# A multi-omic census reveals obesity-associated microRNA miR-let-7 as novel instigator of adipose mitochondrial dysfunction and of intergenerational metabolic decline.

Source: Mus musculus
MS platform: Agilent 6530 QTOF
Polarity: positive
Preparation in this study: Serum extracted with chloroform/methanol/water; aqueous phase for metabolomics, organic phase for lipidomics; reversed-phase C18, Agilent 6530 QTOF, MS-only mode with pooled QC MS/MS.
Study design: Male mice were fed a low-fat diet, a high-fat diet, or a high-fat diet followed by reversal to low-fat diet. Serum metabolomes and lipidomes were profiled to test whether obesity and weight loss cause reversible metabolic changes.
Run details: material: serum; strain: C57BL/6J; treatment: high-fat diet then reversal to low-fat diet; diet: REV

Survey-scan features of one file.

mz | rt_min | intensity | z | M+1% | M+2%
615.455 | 8.02 | 8.8e2 | - | - | -
158.155 | 8.02 | 2.3e3 | - | - | -
480.235 | 8.02 | 1.8e3 | - | - | -
663.456 | 8.02 | 1.3e3 | 1 | 46 | -
332.210 | 8.02 | 9.1e2 | - | - | -
447.347 | 8.03 | 2.8e3 | 1 | 35 | -
114.067 | 8.03 | 1.7e3 | - | - | -
471.270 | 8.03 | 7.3e2 | - | - | -
143.033 | 8.03 | 3.3e3 | - | - | -
184.986 | 8.03 | 1.5e3 | - | - | -
350.327 | 8.03 | 1.3e3 | - | - | -
195.124 | 8.03 | 1.0e3 | - | - | -
394.348 | 8.03 | 8.9e2 | - | - | -
438.375 | 8.03 | 7.9e2 | - | - | -
482.388 | 8.03 | 7.5e2 | - | - | -
167.033 | 8.05 | 8.5e2 | - | - | -
85.102 | 8.05 | 3.6e3 | - | - | -
121.170 | 8.06 | 9.5e2 | - | - | -
394.353 | 8.06 | 6.7e2 | - | - | -
861.618 | 8.06 | 1.1e3 | - | - | -
383.204 | 8.06 | 6.9e2 | - | - | -
485.194 | 8.07 | 1.5e3 | - | - | -
391.282 | 8.07 | 1.2e3 | - | - | -
273.168 | 8.07 | 8.2e2 | - | - | -
352.340 | 8.08 | 8.9e2 | - | - | -
448.344 | 8.08 | 6.9e2 | - | - | -
385.291 | 8.08 | 1.1e3 | - | - | -
271.155 | 8.09 | 8.6e2 | - | - | -
243.942 | 8.09 | 6.7e2 | - | - | -
429.312 | 8.09 | 9.8e2 | - | - | -
443.306 | 8.10 | 2.3e3 | - | - | -
217.106 | 8.10 | 1.5e3 | - | - | -
121.139 | 8.11 | 1.3e3 | - | - | -
114.065 | 8.11 | 7.8e2 | - | - | -
441.526 | 8.11 | 1.2e3 | - | - | -
341.270 | 8.11 | 1.1e3 | - | - | -
678.472 | 8.12 | 7.2e2 | - | - | -
447.344 | 8.12 | 1.5e3 | - | - | -
473.340 | 8.13 | 9.5e2 | - | - | -
760.817 | 8.13 | 7.0e2 | - | - | -
